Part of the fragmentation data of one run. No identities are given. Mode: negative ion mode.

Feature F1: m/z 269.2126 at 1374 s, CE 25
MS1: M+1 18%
269.2122|1000
111.0434|83
108.1283|75

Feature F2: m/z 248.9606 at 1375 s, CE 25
112.9843|1000

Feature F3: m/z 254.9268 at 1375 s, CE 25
186.9398|1000
78.9571|105
124.8995|78
112.9843|73
214.7662|65
122.8827|60
103.9726|60

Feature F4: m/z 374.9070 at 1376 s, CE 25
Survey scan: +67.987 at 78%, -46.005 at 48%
102.9556|1000
112.9839|260
182.1377|229
293.0984|222
315.6639|211
153.0863|204
154.0902|200
182.8263|189

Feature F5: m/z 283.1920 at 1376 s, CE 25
283.1915|1000
250.0983|272

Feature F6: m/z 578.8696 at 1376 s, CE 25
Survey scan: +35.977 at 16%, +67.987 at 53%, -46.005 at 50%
97.4795|1000
409.0806|531
335.5342|525
118.6883|515
139.4886|483
80.4042|482

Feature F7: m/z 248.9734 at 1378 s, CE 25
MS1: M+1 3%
248.9732|1000
112.9844|11

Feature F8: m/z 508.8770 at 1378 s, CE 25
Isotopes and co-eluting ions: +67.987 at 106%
304.9150|1000
174.9555|434
504.0175|309
225.1182|255
182.1342|229

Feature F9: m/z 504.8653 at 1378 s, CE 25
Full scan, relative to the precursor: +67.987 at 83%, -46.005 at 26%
164.9265|1000
174.9556|856
232.9150|800
173.1869|640
140.8907|621
223.8765|520

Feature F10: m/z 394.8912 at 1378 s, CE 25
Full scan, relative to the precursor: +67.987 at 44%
190.9279|1000
97.4805|805
146.9380|505
194.5918|449
97.4752|423
149.3176|415
82.1688|358
153.3490|347
120.4227|329

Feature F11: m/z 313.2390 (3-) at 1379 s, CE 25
313.2396|1000
75.0067|863
97.4778|617
114.9350|598
244.8977|473
248.9736|417
255.2341|380
198.4292|308
554.8746|306
144.8843|276
213.0193|271
556.9828|268
363.4440|264
123.6222|242
133.4427|239

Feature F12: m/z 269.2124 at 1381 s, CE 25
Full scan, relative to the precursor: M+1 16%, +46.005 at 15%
269.2127|1000
97.4785|362
96.7067|92
75.2493|78
95.0597|77
84.6339|72

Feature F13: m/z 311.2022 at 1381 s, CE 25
174.9555|1000
146.9597|92
213.2374|63
138.8585|50

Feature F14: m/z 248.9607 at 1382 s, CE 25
112.9843|1000

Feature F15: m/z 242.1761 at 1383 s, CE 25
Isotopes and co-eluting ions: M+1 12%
174.9554|1000
242.1759|810
146.9604|281
156.6057|111
113.4302|110

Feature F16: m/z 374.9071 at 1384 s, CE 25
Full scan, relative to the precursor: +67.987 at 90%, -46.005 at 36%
102.9551|1000
97.4761|521
112.9841|427
238.8806|408
97.4814|359
181.5039|299
80.4239|249

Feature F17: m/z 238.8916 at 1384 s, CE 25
238.8916|1000
102.9556|777
158.9242|139
157.6257|136
86.4449|130
102.1792|115

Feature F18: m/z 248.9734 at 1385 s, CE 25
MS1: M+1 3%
248.9732|1000
112.9844|10

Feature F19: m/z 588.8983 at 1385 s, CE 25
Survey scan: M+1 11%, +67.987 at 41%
112.9842|1000
97.4797|583
113.8369|363
321.6402|362
129.4239|361
84.8387|333
85.2979|329
103.2355|316
117.1825|315
90.4622|280

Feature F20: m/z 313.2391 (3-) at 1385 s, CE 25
75.0067|1000
313.2382|967
114.9351|792
97.4770|691
244.8972|503
248.9718|422
92.7801|302
160.4770|301
258.9789|301
255.2339|293
154.6013|292
78.6341|289
112.5037|281
89.9130|277

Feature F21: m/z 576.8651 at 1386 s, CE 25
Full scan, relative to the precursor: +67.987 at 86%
97.4779|1000
158.2647|716
304.9107|695
555.1425|562
174.9561|506
80.3351|483
84.7258|478

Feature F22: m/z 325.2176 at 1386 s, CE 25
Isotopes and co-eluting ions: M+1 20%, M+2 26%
325.2181|1000
322.1394|207
241.0213|194
232.8006|186

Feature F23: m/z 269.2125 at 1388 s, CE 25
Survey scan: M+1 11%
269.2119|1000
97.4781|269
108.4479|74
81.2087|72
125.8394|71

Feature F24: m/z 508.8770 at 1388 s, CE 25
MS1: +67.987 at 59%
304.9131|1000
174.9556|569
251.9913|247
213.0031|224
344.3494|213
297.7949|213
222.0425|193

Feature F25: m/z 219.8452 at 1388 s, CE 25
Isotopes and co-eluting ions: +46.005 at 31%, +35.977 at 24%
219.8451|1000
97.4786|142
75.5931|74

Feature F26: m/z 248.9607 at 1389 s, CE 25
112.9844|1000

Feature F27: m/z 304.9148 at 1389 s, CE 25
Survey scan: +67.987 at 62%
174.9555|1000
146.9596|203
113.8691|88
187.8927|71

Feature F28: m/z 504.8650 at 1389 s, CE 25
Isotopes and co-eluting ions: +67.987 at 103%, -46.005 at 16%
164.9266|1000
232.9135|488
174.9559|462
360.8244|326
426.7553|302
105.8716|298
126.9904|279

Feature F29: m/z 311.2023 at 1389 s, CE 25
174.9553|1000
311.1989|541
149.0962|81
242.9434|59

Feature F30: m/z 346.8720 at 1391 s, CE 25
248.9727|1000
97.4812|270
166.3548|190
138.3492|189
75.2065|181

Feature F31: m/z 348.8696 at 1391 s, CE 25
248.9731|1000
168.6085|263
95.1363|258
168.3744|243

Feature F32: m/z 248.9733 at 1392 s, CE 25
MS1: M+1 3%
248.9731|1000
112.9843|9

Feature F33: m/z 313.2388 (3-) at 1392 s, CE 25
313.2382|1000
75.0067|891
248.9735|807
97.4797|737
114.9348|529
244.8985|386
309.9864|287
150.9489|276
322.2078|271
632.6288|253
171.2575|248
207.4067|245
177.7417|219

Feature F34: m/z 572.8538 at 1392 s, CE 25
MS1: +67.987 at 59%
97.4799|1000
255.0112|582
372.8226|553
93.6921|544
79.0858|492

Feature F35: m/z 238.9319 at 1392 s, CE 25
102.9554|1000
195.1400|197
137.0920|194
195.1745|191
177.0445|187

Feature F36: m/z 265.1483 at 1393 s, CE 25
265.1471|1000
97.4778|221
156.7048|177
122.2713|160
213.5099|140
96.6574|136

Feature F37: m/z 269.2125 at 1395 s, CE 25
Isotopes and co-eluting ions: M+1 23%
269.2123|1000
165.0518|77

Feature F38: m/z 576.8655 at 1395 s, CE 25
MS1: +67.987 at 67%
304.9155|1000
174.9554|493
516.4311|476
471.3046|465
290.2452|417
495.0749|411

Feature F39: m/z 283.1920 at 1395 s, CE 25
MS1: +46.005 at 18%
283.1914|1000
246.1042|251
141.1283|236

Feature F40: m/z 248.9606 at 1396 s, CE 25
112.9844|1000

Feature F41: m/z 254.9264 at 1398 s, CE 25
186.9403|1000
78.9574|120
112.9843|89
84.0011|76

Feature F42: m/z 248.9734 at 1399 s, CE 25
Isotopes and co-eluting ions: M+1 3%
248.9731|1000
112.9844|9

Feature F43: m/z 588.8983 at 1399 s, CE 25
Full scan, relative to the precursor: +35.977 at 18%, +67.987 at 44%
112.9841|1000
97.4804|576
353.5490|425
206.4843|357
85.0432|343
78.2686|337
111.6619|324
87.4952|310
201.3526|308
304.2486|302

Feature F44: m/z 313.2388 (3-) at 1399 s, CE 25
75.0072|1000
580.3797|733
313.2380|606
248.9729|508
244.8963|439
97.4770|287
114.9345|251
80.8238|239
197.6705|235
807.6376|223
185.6705|216
213.8808|214
754.4149|200
187.6992|198
909.3082|189

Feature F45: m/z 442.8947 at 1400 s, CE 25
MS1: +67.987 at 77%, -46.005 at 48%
102.9550|1000
97.4801|855
265.6470|451
133.1049|438
372.5903|422
99.2390|421
86.7806|371

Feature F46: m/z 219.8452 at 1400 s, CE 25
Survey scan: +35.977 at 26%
219.8450|1000
97.4767|133
176.6268|88
78.7394|82
111.0014|82

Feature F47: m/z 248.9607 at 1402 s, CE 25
112.9844|1000

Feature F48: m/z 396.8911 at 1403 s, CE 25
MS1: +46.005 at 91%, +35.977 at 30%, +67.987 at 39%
192.9292|1000
146.9225|786
369.1313|561
238.0513|558
102.9326|511
86.9911|473

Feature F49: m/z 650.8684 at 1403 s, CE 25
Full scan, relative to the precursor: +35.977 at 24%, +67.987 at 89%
174.9557|1000
242.9437|783
310.9319|319
217.9452|253
559.9968|231
555.9384|212

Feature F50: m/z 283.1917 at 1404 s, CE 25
283.1942|1000
207.9855|424
181.9247|419

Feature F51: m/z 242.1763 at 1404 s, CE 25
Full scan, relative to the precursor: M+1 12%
174.9555|1000
242.1755|658
146.9599|239
205.9495|92
78.0945|92

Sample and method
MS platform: Thermo Q Exactive Orbitrap
Method: negative ion mode
Run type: pooled QC
Sample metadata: sample source: Renal cancer cells (RCC4) Factor Value[Ion; material: Renal cancer cells (RCC4); chromatography: Reversed phase; ACQUITY UPLC CSH C18 (150 x 2.1mm,1.7um)
Title: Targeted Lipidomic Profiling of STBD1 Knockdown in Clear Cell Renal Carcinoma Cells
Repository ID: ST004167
